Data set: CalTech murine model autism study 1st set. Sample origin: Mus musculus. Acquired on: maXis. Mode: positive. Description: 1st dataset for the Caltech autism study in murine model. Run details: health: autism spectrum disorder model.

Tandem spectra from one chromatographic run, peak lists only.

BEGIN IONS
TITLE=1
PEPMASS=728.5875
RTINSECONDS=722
86.095 4
89.060 5
125.000 4
133.081 4
147.078 5
177.102 3
183.209 3
184.073 100
185.077 3
252.275 3
264.269 13
361.272 6
362.278 6
364.257 3
685.226 4
710.582 6
725.522 3
728.592 43
END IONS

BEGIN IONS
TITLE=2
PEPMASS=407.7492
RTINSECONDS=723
81.071 12
95.084 11
125.000 27
163.013 30
164.999 14
166.998 11
174.988 21
176.994 13
189.005 23
199.001 12
256.023 18
331.168 13
334.171 21
337.167 100
338.172 21
339.168 30
358.690 12
407.753 16
END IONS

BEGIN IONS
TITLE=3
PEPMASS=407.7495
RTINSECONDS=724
86.095 23
124.998 25
140.983 15
167.012 15
174.988 15
181.029 16
184.071 54
185.072 14
189.013 16
225.040 17
239.061 32
334.175 23
335.150 20
337.169 100
338.173 21
339.161 30
340.160 27
407.744 24
END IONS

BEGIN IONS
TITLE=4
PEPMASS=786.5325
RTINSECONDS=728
124.998 5
146.982 5
184.073 100
185.077 7
478.330 4
502.329 7
503.333 2
577.515 3
599.494 4
723.486 2
782.564 26
783.571 26
784.573 9
786.531 4
END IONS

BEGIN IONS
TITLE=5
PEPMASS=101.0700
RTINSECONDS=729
100.073 5
100.113 13
101.044 17
101.070 100
END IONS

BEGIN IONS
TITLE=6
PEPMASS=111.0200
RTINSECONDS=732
78.998 85
88.004 100
97.009 44
98.000 12
100.016 18
101.012 19
101.945 10
106.010 17
109.020 57
END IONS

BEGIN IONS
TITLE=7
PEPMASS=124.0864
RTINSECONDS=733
83.058 2
124.086 100
END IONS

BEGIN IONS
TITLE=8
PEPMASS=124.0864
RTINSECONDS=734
115.964 3
124.086 100
END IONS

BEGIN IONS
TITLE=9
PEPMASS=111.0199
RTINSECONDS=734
79.000 49
88.005 63
97.009 100
100.008 38
102.954 10
106.014 36
END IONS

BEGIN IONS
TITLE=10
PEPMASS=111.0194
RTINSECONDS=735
78.997 46
88.004 100
89.103 21
97.007 8
99.877 11
100.012 26
105.112 14
106.006 17
END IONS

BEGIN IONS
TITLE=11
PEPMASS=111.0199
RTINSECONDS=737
79.000 100
83.999 48
88.003 74
97.009 52
98.003 26
100.013 67
END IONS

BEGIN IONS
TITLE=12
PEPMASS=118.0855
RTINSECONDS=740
94.947 11
118.086 100
END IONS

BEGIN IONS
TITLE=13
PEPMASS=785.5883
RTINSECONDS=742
86.095 3
124.999 4
146.981 7
184.072 100
185.075 6
502.328 2
576.509 2
598.489 4
599.492 2
722.482 5
723.486 3
781.555 21
782.563 36
783.567 14
785.587 19
END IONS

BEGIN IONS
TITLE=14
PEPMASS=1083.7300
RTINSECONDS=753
251.082 24
252.084 3
308.150 7
309.160 6
350.199 12
351.209 3
421.128 2
421.285 100
422.291 25
END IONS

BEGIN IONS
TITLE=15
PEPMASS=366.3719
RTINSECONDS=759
114.091 6
128.105 15
137.131 5
139.144 5
184.074 5
199.187 6
236.105 15
250.982 6
251.083 10
254.100 7
265.099 7
294.183 14
308.199 10
309.215 10
332.340 5
349.356 10
350.344 10
366.373 100
END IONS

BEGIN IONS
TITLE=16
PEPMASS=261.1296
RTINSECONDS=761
84.080 9
121.102 9
166.125 9
188.075 4
207.115 6
222.862 6
261.130 100
END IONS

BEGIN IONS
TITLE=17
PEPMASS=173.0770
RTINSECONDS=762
130.062 11
131.061 5
131.079 6
173.079 100
END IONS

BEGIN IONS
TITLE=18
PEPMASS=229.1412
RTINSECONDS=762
85.038 9
86.087 7
129.972 6
133.100 9
142.992 8
147.093 11
161.093 8
181.978 5
186.980 13
189.111 8
190.097 7
211.126 4
229.139 100
END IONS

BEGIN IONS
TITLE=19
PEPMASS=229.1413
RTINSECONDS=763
115.963 7
141.981 7
146.948 7
147.951 6
163.165 9
163.963 9
165.963 13
184.074 10
186.983 8
190.105 11
211.121 16
229.141 100
END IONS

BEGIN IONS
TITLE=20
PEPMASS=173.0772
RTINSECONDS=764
130.060 15
133.932 3
133.968 3
147.094 4
164.037 5
173.077 100
END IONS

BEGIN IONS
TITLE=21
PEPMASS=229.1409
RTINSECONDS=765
117.959 8
118.961 8
119.975 7
130.084 8
145.957 6
149.076 9
150.960 11
155.004 8
163.962 10
175.091 9
194.009 5
211.126 4
229.141 100
END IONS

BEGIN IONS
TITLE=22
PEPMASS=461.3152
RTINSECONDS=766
175.150 5
275.078 6
276.093 7
289.096 3
290.086 3
291.112 4
305.128 3
319.147 3
333.158 4
347.211 10
348.181 51
349.186 22
350.188 8
361.193 13
442.704 3
443.307 5
459.337 6
461.314 100
END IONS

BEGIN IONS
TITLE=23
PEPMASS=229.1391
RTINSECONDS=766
107.059 8
118.969 11
125.068 12
145.954 40
149.069 10
156.084 13
186.985 10
188.000 5
189.116 12
190.900 14
210.123 17
213.108 9
229.140 100
END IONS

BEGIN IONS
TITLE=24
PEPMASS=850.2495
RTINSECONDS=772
184.072 40
225.043 26
266.996 23
281.051 50
299.060 66
341.022 48
355.072 100
356.070 44
359.028 36
371.096 85
372.099 29
373.097 44
445.119 40
765.447 23
780.540 28
847.599 27
848.543 34
850.254 32
END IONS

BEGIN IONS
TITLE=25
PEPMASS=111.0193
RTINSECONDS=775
79.000 100
88.005 54
89.001 14
95.070 14
97.012 63
97.040 8
98.000 18
100.012 31
101.013 47
106.013 15
109.017 28
END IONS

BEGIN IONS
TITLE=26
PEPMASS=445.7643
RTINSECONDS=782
124.999 21
149.908 18
163.015 40
184.072 100
189.002 23
191.996 15
207.015 16
213.021 39
233.086 26
237.041 15
241.057 21
244.045 16
289.016 16
301.025 16
382.166 23
385.163 44
419.743 18
443.292 23
END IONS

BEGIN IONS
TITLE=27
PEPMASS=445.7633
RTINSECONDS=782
86.096 25
125.001 25
163.011 26
171.015 23
177.000 26
184.073 100
184.981 27
185.004 31
189.007 47
190.996 20
191.034 19
209.008 22
211.024 20
215.016 26
243.046 20
378.708 30
385.166 37
445.763 28
END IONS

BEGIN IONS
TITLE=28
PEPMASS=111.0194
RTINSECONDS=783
78.997 44
79.998 23
83.997 42
88.003 100
93.006 19
97.011 14
98.008 17
99.008 12
99.945 18
107.010 18
109.017 19
111.020 15
END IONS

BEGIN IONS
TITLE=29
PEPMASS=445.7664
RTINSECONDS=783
140.983 30
149.996 22
153.995 19
181.021 25
184.073 100
189.005 21
205.024 19
205.049 17
209.012 16
211.024 17
223.005 18
230.060 30
238.037 25
259.031 20
280.068 19
363.114 16
382.170 23
385.167 68
END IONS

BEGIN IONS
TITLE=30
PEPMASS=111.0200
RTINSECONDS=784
79.002 16
83.998 77
88.004 65
97.009 100
100.016 54
109.015 19
END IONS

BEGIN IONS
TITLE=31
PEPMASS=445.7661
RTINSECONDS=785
86.095 49
98.979 19
124.999 36
156.994 19
163.015 26
166.988 19
169.009 21
182.973 21
184.073 100
189.007 33
191.038 19
203.010 25
206.025 20
213.023 21
239.039 20
251.061 33
382.165 21
385.169 30
END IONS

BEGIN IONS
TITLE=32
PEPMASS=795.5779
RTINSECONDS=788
120.964 9
164.007 19
184.073 100
341.301 6
627.536 12
628.531 6
650.522 24
651.527 16
652.532 6
653.545 22
654.552 16
748.485 6
749.508 6
768.558 7
791.540 66
792.551 44
793.554 11
795.581 18
END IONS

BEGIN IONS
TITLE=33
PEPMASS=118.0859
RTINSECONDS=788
107.524 9
118.086 100
END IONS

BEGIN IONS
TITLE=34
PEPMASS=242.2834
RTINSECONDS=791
167.105 5
178.957 5
201.085 12
233.892 7
242.287 100
END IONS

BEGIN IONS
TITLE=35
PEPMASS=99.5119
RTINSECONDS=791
88.006 100
89.002 67
94.001 47
97.009 88
END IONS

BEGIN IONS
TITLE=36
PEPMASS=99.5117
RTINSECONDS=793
78.998 34
79.995 9
83.982 6
83.997 7
88.002 29
89.002 20
91.010 9
93.002 10
95.020 15
97.009 100
98.005 17
END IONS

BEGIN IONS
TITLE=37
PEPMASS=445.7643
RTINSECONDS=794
86.096 41
124.998 14
155.000 14
163.014 32
169.014 14
184.073 100
189.007 20
198.998 14
209.009 15
211.025 15
215.019 20
233.081 13
237.044 17
315.091 16
382.169 80
383.171 15
385.166 39
445.762 13
END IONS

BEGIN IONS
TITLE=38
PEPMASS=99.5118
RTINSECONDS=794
74.936 11
79.000 57
79.107 3
83.980 5
83.996 22
88.005 100
89.004 42
92.949 7
93.002 8
97.008 73
98.004 30
END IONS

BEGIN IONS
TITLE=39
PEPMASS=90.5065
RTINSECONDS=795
78.000 3
78.979 6
78.999 46
79.999 5
83.997 4
88.004 100
89.003 2
END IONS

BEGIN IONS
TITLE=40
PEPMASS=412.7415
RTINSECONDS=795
95.083 77
99.114 43
109.100 58
113.127 64
149.141 37
163.008 42
163.993 48
184.075 56
210.922 42
215.955 44
228.942 52
267.263 100
268.273 38
271.993 42
333.036 41
341.233 44
358.165 69
361.163 54
END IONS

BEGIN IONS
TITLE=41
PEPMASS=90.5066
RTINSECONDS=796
78.999 34
83.996 9
87.004 8
88.004 100
89.003 7
END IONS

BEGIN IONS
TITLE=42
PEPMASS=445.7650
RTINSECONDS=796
86.096 36
125.000 35
140.984 14
163.015 30
170.994 15
174.992 15
181.028 21
184.073 100
189.004 31
197.009 21
205.020 15
251.056 22
382.169 32
383.166 15
385.167 48
386.171 18
387.164 27
445.764 23
END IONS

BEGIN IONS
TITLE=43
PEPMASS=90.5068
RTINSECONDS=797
77.998 6
78.999 18
83.996 5
87.004 8
88.004 100
89.002 9
END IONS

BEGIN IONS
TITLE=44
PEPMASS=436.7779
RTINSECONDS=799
86.096 6
124.999 8
163.015 6
341.234 2
367.194 100
368.197 22
369.200 3
385.203 6
436.779 51
END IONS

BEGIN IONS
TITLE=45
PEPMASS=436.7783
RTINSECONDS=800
86.095 4
124.999 3
163.015 7
184.072 3
341.234 3
367.193 100
368.199 21
369.200 3
436.779 42
END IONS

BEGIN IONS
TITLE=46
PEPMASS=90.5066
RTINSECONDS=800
77.970 3
77.999 30
78.999 9
82.997 19
83.997 4
87.004 100
88.003 43
88.023 9
89.004 8
END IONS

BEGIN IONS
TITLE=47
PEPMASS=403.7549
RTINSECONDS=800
136.932 17
154.946 13
172.952 9
194.954 8
197.985 6
210.963 12
228.978 13
256.069 7
263.091 8
265.905 9
296.898 6
343.195 100
344.196 7
354.372 8
361.205 18
376.275 7
385.293 9
403.755 68
END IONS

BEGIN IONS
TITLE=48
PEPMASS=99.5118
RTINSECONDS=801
74.934 11
76.927 6
78.999 30
79.995 18
81.959 6
82.993 8
83.992 8
86.906 4
87.003 85
88.004 21
89.003 20
90.948 5
91.987 6
93.002 6
94.941 5
96.009 19
97.009 100
END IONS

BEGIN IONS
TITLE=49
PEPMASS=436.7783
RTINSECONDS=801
86.096 6
125.000 5
163.014 6
166.063 2
184.075 4
323.227 3
341.231 4
367.193 100
368.197 21
369.203 4
385.201 3
436.778 52
END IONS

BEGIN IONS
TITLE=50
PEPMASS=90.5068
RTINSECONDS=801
77.998 21
78.999 8
82.996 7
87.004 100
88.004 23
88.027 3
END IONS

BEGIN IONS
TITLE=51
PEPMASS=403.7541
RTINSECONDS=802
118.920 12
136.926 9
172.956 12
192.957 29
196.949 10
247.159 9
284.045 10
319.202 16
333.841 10
335.043 15
337.211 23
338.216 14
343.196 100
344.199 25
361.202 39
385.753 11
398.349 11
403.757 99
END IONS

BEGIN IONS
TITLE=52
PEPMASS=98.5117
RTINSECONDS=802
77.999 39
78.996 28
82.972 12
82.998 9
87.005 84
88.004 100
89.003 15
91.012 11
92.002 13
95.018 8
96.010 11
97.008 28
END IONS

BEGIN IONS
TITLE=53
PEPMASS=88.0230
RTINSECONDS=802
77.998 100
81.997 38
86.006 77
END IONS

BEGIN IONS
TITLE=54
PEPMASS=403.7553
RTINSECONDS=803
136.929 20
137.935 11
147.047 15
179.974 10
210.966 11
214.917 16
217.952 10
221.934 11
229.861 10
246.775 12
256.896 10
265.020 11
319.185 11
343.192 89
344.193 42
361.200 45
362.211 11
403.756 100
END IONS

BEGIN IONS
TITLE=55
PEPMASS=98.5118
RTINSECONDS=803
77.003 17
77.999 10
79.997 10
82.996 7
87.003 100
87.050 8
88.002 9
88.951 5
90.010 17
90.948 9
93.001 16
96.009 14
97.009 56
END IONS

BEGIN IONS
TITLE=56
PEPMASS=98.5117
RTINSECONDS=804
77.999 20
78.996 2
87.004 100
88.003 17
88.025 4
90.003 8
90.086 2
96.010 29
97.011 34
END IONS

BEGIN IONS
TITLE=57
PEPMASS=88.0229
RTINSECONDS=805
76.998 67
77.999 100
82.996 38
85.011 42
86.005 66
END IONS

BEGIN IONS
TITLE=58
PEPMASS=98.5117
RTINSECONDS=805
77.998 53
82.997 15
83.921 6
86.009 9
87.004 100
88.005 39
88.025 9
89.003 19
89.963 9
90.946 6
96.009 66
97.003 13
END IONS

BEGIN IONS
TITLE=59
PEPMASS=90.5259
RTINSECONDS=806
77.999 28
78.998 5
79.018 2
82.996 7
87.004 100
88.004 21
88.023 3
END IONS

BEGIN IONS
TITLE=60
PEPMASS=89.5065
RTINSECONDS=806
77.998 20
82.995 7
86.005 7
87.004 100
88.006 3
END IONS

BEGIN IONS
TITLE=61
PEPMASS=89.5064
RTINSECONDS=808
77.001 2
77.998 47
82.997 7
86.006 6
87.004 100
END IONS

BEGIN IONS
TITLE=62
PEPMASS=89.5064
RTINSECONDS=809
77.003 3
77.998 22
82.996 5
86.007 7
87.004 100
END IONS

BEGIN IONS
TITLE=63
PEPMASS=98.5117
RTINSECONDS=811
76.999 3
77.014 3
77.999 38
81.960 3
82.995 7
86.002 6
87.004 100
88.002 13
90.010 3
90.944 4
95.012 7
96.010 58
97.010 7
END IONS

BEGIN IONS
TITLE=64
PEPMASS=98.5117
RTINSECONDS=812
77.999 29
82.997 9
86.003 8
87.004 100
88.005 7
88.955 3
89.003 3
90.005 3
90.957 8
95.009 6
96.009 35
97.011 12
END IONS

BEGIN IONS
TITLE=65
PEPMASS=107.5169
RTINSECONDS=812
77.000 100
77.998 24
81.999 25
82.997 29
87.005 29
93.019 33
95.015 43
97.950 74
97.987 26
98.014 63
104.021 34
105.039 25
END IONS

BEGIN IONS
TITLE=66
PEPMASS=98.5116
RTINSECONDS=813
77.998 20
78.997 3
82.995 6
86.972 3
87.004 100
88.006 5
90.006 7
90.946 3
91.006 2
92.000 3
95.012 5
96.009 42
97.001 2
END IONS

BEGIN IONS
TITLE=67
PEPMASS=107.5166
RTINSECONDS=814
77.003 38
77.999 67
79.024 50
83.868 16
86.007 100
87.005 50
93.019 73
95.013 40
97.951 28
97.964 18
99.011 45
101.985 28
END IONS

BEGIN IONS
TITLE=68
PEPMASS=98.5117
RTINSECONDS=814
74.954 2
77.999 32
80.927 2
82.997 6
83.995 2
86.007 17
87.004 100
88.004 3
88.955 2
89.962 2
96.007 33
97.004 6
END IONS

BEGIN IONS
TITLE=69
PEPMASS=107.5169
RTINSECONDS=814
75.009 43
77.002 48
78.001 45
86.007 100
88.025 22
90.866 11
95.013 17
97.948 22
98.996 11
104.023 13
END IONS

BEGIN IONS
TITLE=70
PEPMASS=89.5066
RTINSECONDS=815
77.002 3
77.999 39
82.997 10
86.006 12
87.004 100
END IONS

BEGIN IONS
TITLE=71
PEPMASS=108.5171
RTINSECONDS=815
77.002 5
77.975 2
77.999 56
81.999 4
82.997 21
86.007 23
87.004 100
88.952 3
90.945 2
95.012 4
96.009 24
97.955 4
99.013 4
99.946 9
101.023 2
104.998 2
END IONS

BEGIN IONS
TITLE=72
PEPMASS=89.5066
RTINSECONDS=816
77.998 34
82.996 5
86.006 10
87.004 100
88.006 2
END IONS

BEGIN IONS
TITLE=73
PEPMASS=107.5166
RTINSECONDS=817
84.014 100
86.006 85
87.908 41
93.023 69
98.012 51
103.031 41
104.020 24
105.014 61
END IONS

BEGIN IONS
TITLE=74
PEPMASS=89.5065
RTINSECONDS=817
77.000 3
77.998 34
82.996 8
86.007 7
87.004 100
END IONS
